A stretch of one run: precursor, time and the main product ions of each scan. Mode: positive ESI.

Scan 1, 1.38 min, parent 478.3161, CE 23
[70.121,68] / [70.600,67] / [74.640,71] / [99.923,72] / [228.965,100] / [324.471,71]

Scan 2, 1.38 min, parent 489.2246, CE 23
[84.098,56] / [116.050,67] / [228.968,100] / [232.069,56] / [425.983,59] / [443.771,58]

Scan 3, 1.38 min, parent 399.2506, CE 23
[58.045,100] / [63.883,88] / [338.063,96]

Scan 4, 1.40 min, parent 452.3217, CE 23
[55.076,85] / [56.082,86] / [60.077,92] / [64.070,97] / [66.995,83] / [283.939,100] / [361.192,97]

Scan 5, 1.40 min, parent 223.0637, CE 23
[74.959,19] / [127.093,18] / [186.071,16] / [223.063,100]

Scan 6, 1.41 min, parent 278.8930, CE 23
[89.029,47] / [126.026,43] / [129.147,42] / [202.089,83] / [228.968,100]

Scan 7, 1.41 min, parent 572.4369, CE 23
[122.065,12] / [133.086,14] / [182.043,11] / [228.966,100] / [252.833,13] / [387.964,15] / [471.487,13] / [494.062,12]

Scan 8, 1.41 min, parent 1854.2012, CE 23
[153.484,15] / [176.945,14] / [180.247,16] / [228.961,100] / [256.963,14] / [269.168,14] / [408.096,15] / [1645.806,14]

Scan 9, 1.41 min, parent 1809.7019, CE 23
[185.160,55] / [202.066,100] / [218.779,54] / [221.882,55] / [230.925,54] / [252.589,55] / [274.728,57] / [424.691,55] / [443.498,57] / [883.558,59]

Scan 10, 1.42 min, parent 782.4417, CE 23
[372.737,30] / [430.696,77] / [432.693,100] / [434.690,30] / [488.655,45] / [490.652,69] / [548.611,76] / [550.607,45] / [606.568,29] / [608.566,29]

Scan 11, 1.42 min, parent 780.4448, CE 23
[372.738,27] / [428.700,35] / [430.696,100] / [432.693,52] / [488.655,66] / [490.652,43] / [546.614,53] / [548.611,57] / [604.572,21] / [606.569,29]

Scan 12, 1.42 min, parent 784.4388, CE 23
[256.820,27] / [374.735,31] / [430.696,40] / [432.694,100] / [434.691,62] / [490.652,63] / [548.611,46] / [550.608,64] / [552.605,25] / [608.565,31]

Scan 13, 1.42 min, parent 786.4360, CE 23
[256.821,28] / [258.818,27] / [374.735,30] / [432.693,71] / [434.690,100] / [436.689,40] / [490.652,40] / [550.607,64] / [552.605,54] / [610.563,35]

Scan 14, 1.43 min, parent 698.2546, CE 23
[166.108,52] / [195.116,45] / [228.964,56] / [239.096,50] / [267.752,56] / [295.103,49] / [369.121,100] / [395.735,56]

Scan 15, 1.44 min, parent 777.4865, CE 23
[228.970,63] / [254.825,44] / [276.756,28] / [428.699,90] / [430.696,85] / [454.007,29] / [486.659,64] / [488.654,55] / [546.613,100] / [604.575,42]

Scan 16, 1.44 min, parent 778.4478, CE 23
[254.823,29] / [370.740,36] / [372.739,32] / [428.699,79] / [430.696,100] / [486.659,58] / [488.655,72] / [544.617,35] / [546.614,82] / [604.572,50]

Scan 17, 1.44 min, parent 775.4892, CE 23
[192.080,32] / [228.971,100] / [254.823,36] / [278.332,39] / [335.166,31] / [428.698,38] / [496.412,37] / [595.996,32] / [719.524,33] / [727.844,34]

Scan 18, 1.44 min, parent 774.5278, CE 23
[199.942,81] / [228.966,100] / [251.796,72] / [320.190,64] / [370.045,71] / [413.346,87] / [424.679,90] / [768.086,79]

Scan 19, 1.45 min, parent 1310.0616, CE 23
[228.968,9] / [778.452,8] / [780.443,44] / [782.441,97] / [784.438,100] / [786.434,47] / [788.429,9] / [958.313,16] / [960.309,17] / [962.310,6]

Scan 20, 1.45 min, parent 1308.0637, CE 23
[228.963,5] / [778.447,15] / [780.444,63] / [782.441,100] / [784.437,67] / [786.435,16] / [954.322,5] / [956.316,12] / [958.314,16] / [960.311,9]

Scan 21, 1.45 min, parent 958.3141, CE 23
[432.694,40] / [490.652,43] / [548.610,98] / [550.608,80] / [606.570,50] / [608.566,69] / [664.529,87] / [666.525,100] / [668.521,56] / [784.438,37]

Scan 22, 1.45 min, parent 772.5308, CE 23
[80.948,96] / [109.963,62] / [110.938,62] / [221.084,100] / [228.964,74] / [239.095,62] / [269.970,69] / [433.673,77] / [444.540,62] / [707.125,66]

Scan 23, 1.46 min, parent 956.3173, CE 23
[228.962,47] / [430.697,52] / [490.652,40] / [546.614,69] / [548.612,77] / [606.569,54] / [662.528,38] / [664.527,100] / [666.525,66] / [782.446,45]

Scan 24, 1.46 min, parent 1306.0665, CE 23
[664.528,4] / [778.447,37] / [780.444,100] / [782.441,89] / [784.437,31] / [786.435,5] / [954.323,8] / [956.315,17] / [958.314,10] / [1014.276,4]

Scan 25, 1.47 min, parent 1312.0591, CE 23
[666.526,5] / [780.445,19] / [782.440,59] / [784.437,100] / [786.434,74] / [788.431,22] / [958.313,8] / [960.311,14] / [962.310,11] / [1018.269,7]

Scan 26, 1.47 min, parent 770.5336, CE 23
[80.948,100] / [139.173,72] / [209.835,68] / [432.694,74] / [551.003,81]

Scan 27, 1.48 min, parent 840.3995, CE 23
[228.959,44] / [228.973,45] / [256.821,45] / [432.694,58] / [490.654,52] / [548.609,41] / [778.449,38] / [780.445,98] / [782.441,100] / [784.438,74]

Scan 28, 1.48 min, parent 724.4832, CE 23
[254.824,49] / [256.820,100] / [258.818,49] / [372.738,63] / [374.735,71] / [430.698,54] / [432.693,71] / [488.654,25] / [490.653,42] / [492.651,34]

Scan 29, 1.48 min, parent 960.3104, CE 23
[432.694,61] / [490.654,51] / [548.611,72] / [550.607,84] / [552.605,55] / [608.567,73] / [610.565,39] / [666.525,87] / [668.521,100] / [786.436,34]

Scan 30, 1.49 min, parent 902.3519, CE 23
[202.066,50] / [203.071,29] / [228.970,100] / [280.349,36] / [393.359,31] / [434.692,44] / [550.605,58] / [608.569,59] / [714.023,30] / [780.443,30]

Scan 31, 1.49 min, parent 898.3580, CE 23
[228.962,93] / [430.697,82] / [488.656,49] / [490.652,78] / [546.614,74] / [548.611,100] / [606.567,62] / [664.524,56] / [666.527,47] / [782.438,68]

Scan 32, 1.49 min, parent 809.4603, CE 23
[256.821,52] / [432.694,63] / [457.716,41] / [459.713,39] / [488.656,42] / [490.652,100] / [492.651,50] / [517.672,41] / [550.608,49] / [575.629,39]

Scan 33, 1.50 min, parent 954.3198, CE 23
[430.698,46] / [544.615,32] / [546.615,92] / [548.611,58] / [604.575,59] / [606.569,56] / [662.531,83] / [664.528,100] / [722.485,45] / [780.442,39]

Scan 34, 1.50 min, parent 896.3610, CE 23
[202.089,52] / [228.962,100] / [338.132,39] / [357.053,35] / [408.950,35] / [488.656,56] / [495.484,31] / [546.614,73] / [548.609,51] / [604.575,34]

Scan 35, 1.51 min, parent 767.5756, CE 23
[92.926,22] / [228.960,100] / [228.975,49] / [533.055,24] / [588.278,21]

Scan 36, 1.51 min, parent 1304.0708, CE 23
[662.530,5] / [776.451,15] / [778.446,70] / [780.444,100] / [782.440,56] / [784.437,13] / [786.436,7] / [952.323,6] / [954.322,15] / [956.317,16]

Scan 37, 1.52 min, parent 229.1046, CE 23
[157.084,1] / [229.104,100]

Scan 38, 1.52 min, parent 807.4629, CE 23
[228.962,47] / [372.738,53] / [430.695,73] / [432.694,47] / [455.720,44] / [457.716,78] / [488.654,86] / [490.653,100] / [515.674,52] / [548.613,63]

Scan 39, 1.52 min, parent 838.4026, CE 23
[121.884,46] / [254.823,41] / [430.696,45] / [490.654,61] / [517.670,43] / [546.612,65] / [778.450,87] / [780.446,100] / [782.444,72] / [784.437,64]

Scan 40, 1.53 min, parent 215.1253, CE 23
[215.070,1] / [215.090,4] / [215.125,100]

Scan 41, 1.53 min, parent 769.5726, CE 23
[190.018,92] / [228.970,87] / [251.771,92] / [532.277,100]

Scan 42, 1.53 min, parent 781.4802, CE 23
[228.966,59] / [256.821,37] / [372.739,42] / [430.698,100] / [432.693,80] / [488.656,39] / [490.654,48] / [492.651,36] / [548.609,73] / [550.608,41]

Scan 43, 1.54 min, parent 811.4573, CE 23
[256.821,47] / [374.735,59] / [432.693,100] / [434.691,58] / [459.712,68] / [461.710,59] / [490.652,70] / [550.608,59] / [780.446,49] / [782.442,74]

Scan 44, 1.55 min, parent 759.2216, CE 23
[228.966,52] / [281.051,69] / [299.061,100] / [300.063,62] / [355.071,45] / [415.039,42] / [416.037,56] / [430.089,90] / [503.107,40] / [504.107,75]

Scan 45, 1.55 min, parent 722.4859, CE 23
[202.078,96] / [228.959,60] / [254.823,86] / [256.821,100] / [370.741,51] / [372.738,78] / [430.698,74] / [432.695,38] / [488.654,37] / [490.652,40]

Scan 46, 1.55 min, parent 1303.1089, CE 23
[228.960,12] / [778.449,47] / [780.443,95] / [782.440,100] / [784.437,44] / [786.438,15] / [954.318,14] / [956.319,24] / [958.317,14] / [1014.269,10]

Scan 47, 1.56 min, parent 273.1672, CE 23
[273.134,5] / [273.167,100]

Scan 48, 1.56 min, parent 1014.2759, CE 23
[202.078,100] / [430.698,27] / [546.613,29] / [548.614,71] / [606.570,49] / [662.530,36] / [664.526,87] / [666.526,33] / [780.447,55] / [782.444,46]

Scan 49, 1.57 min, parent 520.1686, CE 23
[137.950,2] / [189.208,2] / [339.945,2] / [397.985,2] / [461.164,2] / [471.298,2] / [472.546,2] / [520.169,100]

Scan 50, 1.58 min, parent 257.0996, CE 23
[67.999,2] / [76.984,2] / [80.948,12] / [82.945,2] / [140.904,2] / [185.970,2] / [198.862,2] / [202.078,13] / [257.100,100]

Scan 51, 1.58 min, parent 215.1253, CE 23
[78.366,20] / [80.948,54] / [81.069,20] / [87.320,21] / [89.418,21] / [105.798,19] / [110.822,21] / [147.770,21] / [163.242,24] / [215.125,100]

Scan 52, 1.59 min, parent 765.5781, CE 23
[119.032,35] / [196.886,43] / [203.214,37] / [228.967,100] / [348.290,37] / [468.681,44] / [517.881,40]

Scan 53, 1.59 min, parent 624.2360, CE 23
[89.789,86] / [106.452,100] / [140.367,79] / [182.950,80] / [300.185,81] / [486.753,95]

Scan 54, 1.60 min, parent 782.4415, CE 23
[256.820,24] / [430.696,75] / [432.693,100] / [434.690,29] / [488.655,37] / [490.652,76] / [546.614,27] / [548.610,74] / [550.608,44] / [606.569,30]

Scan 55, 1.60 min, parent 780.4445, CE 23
[254.824,23] / [372.738,35] / [428.699,39] / [430.696,100] / [432.693,48] / [488.655,60] / [490.652,46] / [546.613,54] / [548.611,60] / [606.568,30]

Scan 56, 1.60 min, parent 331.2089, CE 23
[253.131,1] / [331.209,100]

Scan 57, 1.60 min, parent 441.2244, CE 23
[139.831,2] / [152.071,2] / [260.997,1] / [428.174,1] / [438.089,1] / [441.224,100]

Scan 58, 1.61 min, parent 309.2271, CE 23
[62.988,20] / [66.077,21] / [80.948,23] / [95.923,19] / [165.855,19] / [174.059,100] / [228.959,39] / [228.971,36] / [263.121,30] / [275.787,26]

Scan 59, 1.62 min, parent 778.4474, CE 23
[254.823,33] / [370.741,28] / [372.738,29] / [428.699,88] / [430.696,100] / [486.659,48] / [488.655,85] / [544.617,46] / [546.613,94] / [604.570,38]

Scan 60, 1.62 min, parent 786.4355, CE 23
[256.822,27] / [258.819,29] / [374.734,34] / [432.693,68] / [434.691,100] / [436.688,40] / [490.652,31] / [550.608,68] / [552.605,66] / [610.563,30]

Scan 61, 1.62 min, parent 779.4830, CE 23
[372.739,38] / [374.737,22] / [428.701,44] / [430.696,100] / [432.694,66] / [488.656,59] / [490.654,46] / [546.615,55] / [548.611,45] / [586.791,25]

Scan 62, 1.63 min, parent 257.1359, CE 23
[80.948,2] / [82.945,1] / [105.048,1] / [138.907,1] / [140.904,1] / [198.862,1] / [209.215,1] / [257.136,100]

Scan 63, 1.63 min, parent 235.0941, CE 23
[126.080,1] / [179.106,2] / [206.760,1] / [228.964,3] / [235.094,100]

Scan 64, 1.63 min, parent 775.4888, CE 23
[202.089,100] / [211.125,65] / [228.959,79] / [228.971,83] / [675.215,58] / [703.424,70]

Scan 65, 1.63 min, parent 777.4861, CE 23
[202.089,73] / [241.802,52] / [372.739,81] / [428.700,100] / [430.698,83] / [488.655,66] / [546.614,76] / [604.573,66] / [655.197,51] / [679.069,51]

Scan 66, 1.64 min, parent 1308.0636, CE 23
[228.970,8] / [778.448,16] / [780.444,71] / [782.441,100] / [784.437,72] / [786.435,19] / [954.325,6] / [956.314,12] / [958.313,14] / [960.311,7]

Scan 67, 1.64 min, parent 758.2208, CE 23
[167.056,36] / [228.970,86] / [281.051,50] / [299.062,100] / [301.060,55] / [417.035,42] / [429.088,51] / [430.088,37] / [431.088,55] / [505.106,67]

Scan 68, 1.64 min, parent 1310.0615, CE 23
[228.970,13] / [666.525,8] / [778.445,10] / [780.444,42] / [782.441,100] / [784.438,91] / [786.435,44] / [956.319,9] / [958.314,16] / [960.311,12]

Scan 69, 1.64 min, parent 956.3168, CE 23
[430.697,44] / [546.612,100] / [548.611,89] / [606.569,52] / [608.570,43] / [662.530,46] / [664.529,78] / [666.525,57] / [780.444,49] / [782.442,48]

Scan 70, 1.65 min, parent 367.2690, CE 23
[104.089,31] / [160.042,100] / [174.874,28] / [202.089,54] / [343.062,35]

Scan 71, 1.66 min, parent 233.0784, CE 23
[59.049,7] / [62.982,2] / [215.070,3] / [230.074,2] / [233.078,100]

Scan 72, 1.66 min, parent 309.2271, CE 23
[53.359,100] / [88.545,95] / [102.849,88] / [122.724,100] / [149.207,90] / [180.839,98]

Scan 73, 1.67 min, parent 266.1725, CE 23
[228.968,1] / [266.173,100]

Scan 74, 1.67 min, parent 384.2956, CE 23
[53.974,79] / [103.943,82] / [184.849,88] / [205.898,100]

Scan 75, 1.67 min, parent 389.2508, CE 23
[228.962,1] / [311.136,2] / [339.698,1] / [360.957,1] / [389.251,100]

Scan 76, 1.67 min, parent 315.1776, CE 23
[74.951,1] / [82.096,1] / [228.966,1] / [315.178,100]

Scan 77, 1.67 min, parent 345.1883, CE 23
[53.973,2] / [63.072,1] / [65.055,1] / [90.126,2] / [114.958,2] / [228.969,2] / [272.756,2] / [287.148,2] / [340.212,2] / [345.187,100]

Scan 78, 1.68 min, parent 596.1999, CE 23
[596.199,100]

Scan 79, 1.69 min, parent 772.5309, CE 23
[81.899,57] / [103.942,56] / [193.249,54] / [202.066,100] / [221.086,56] / [436.495,60] / [465.328,57] / [472.244,64] / [610.421,66]

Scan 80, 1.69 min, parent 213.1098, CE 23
[73.016,4] / [127.941,3] / [201.024,10] / [202.066,5] / [213.110,100]

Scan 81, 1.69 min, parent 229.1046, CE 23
[157.083,1] / [202.066,1] / [229.104,100]

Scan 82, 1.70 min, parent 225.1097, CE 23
[79.107,2] / [81.925,2] / [88.939,2] / [118.076,2] / [225.110,100]

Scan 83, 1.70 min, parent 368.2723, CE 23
[69.052,92] / [97.136,100] / [128.987,96]

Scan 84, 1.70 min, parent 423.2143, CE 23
[51.012,2] / [68.063,2] / [101.089,2] / [107.064,2] / [116.937,2] / [147.986,3] / [193.246,2] / [228.963,4] / [423.214,100]

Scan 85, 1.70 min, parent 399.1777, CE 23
[52.046,2] / [106.910,2] / [110.941,2] / [137.157,2] / [193.034,2] / [386.389,2] / [397.381,2] / [399.177,100]

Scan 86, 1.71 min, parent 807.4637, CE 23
[254.825,44] / [256.821,34] / [372.739,57] / [428.699,35] / [430.697,64] / [457.717,66] / [488.654,100] / [515.675,43] / [548.612,42] / [606.571,45]

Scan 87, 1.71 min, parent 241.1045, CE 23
[112.871,5] / [131.997,4] / [166.060,4] / [202.089,9] / [228.960,6] / [228.971,6] / [241.105,100]

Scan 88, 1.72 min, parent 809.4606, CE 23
[374.735,54] / [430.697,63] / [432.694,68] / [457.716,68] / [459.713,45] / [488.655,50] / [490.651,100] / [492.650,54] / [517.671,47] / [550.610,45]

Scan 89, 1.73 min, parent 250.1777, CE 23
[84.890,1] / [101.115,1] / [108.019,1] / [170.105,1] / [228.962,1] / [250.178,100]

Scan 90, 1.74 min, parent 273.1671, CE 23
[273.167,100]

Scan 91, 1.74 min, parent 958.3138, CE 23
[202.089,35] / [228.967,45] / [432.694,47] / [548.611,77] / [550.608,88] / [606.569,57] / [608.565,44] / [664.528,85] / [666.526,100] / [784.441,47]

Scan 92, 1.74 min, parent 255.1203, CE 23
[80.948,22] / [89.900,3] / [100.916,3] / [127.037,3] / [138.907,7] / [140.838,3] / [202.089,6] / [228.969,4] / [239.288,3] / [255.120,100]

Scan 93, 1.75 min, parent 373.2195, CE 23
[86.103,2] / [202.089,3] / [213.205,2] / [228.969,2] / [233.905,2] / [256.821,2] / [273.287,2] / [285.150,2] / [333.114,2] / [373.220,100]

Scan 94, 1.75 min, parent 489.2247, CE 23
[80.948,3] / [254.824,6] / [256.821,8] / [266.966,3] / [362.808,3] / [489.224,100]

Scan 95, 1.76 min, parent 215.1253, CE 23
[215.125,100]

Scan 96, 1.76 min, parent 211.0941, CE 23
[61.932,3] / [66.913,3] / [87.028,3] / [95.031,3] / [193.122,4] / [202.089,5] / [211.094,100]

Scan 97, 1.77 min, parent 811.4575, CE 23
[256.822,91] / [374.737,42] / [432.695,93] / [457.715,50] / [459.713,94] / [490.654,100] / [550.609,62] / [577.626,46] / [608.569,45] / [610.568,45]

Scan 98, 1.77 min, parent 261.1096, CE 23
[155.071,1] / [261.110,100]

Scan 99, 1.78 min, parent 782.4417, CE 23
[256.820,23] / [372.738,28] / [430.696,67] / [432.693,100] / [488.655,40] / [490.653,61] / [548.610,67] / [550.607,39] / [606.567,31] / [608.565,27]

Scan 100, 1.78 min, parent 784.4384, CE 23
[256.820,31] / [374.734,34] / [430.697,48] / [432.693,100] / [434.690,76] / [490.652,64] / [548.612,56] / [550.608,80] / [552.607,33] / [608.565,34]

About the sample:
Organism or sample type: Homo sapiens
Mass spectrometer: Thermo Orbitrap Exploris 240
Preparation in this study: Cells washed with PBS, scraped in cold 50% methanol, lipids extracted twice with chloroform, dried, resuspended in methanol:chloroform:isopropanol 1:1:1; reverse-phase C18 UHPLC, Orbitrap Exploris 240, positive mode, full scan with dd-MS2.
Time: 48 hours post infection
Material: cultured fibroblast cells
Strain: HFF-hTERT fibroblasts
Treatment: HCMV infection (TB40/E-GFP)
This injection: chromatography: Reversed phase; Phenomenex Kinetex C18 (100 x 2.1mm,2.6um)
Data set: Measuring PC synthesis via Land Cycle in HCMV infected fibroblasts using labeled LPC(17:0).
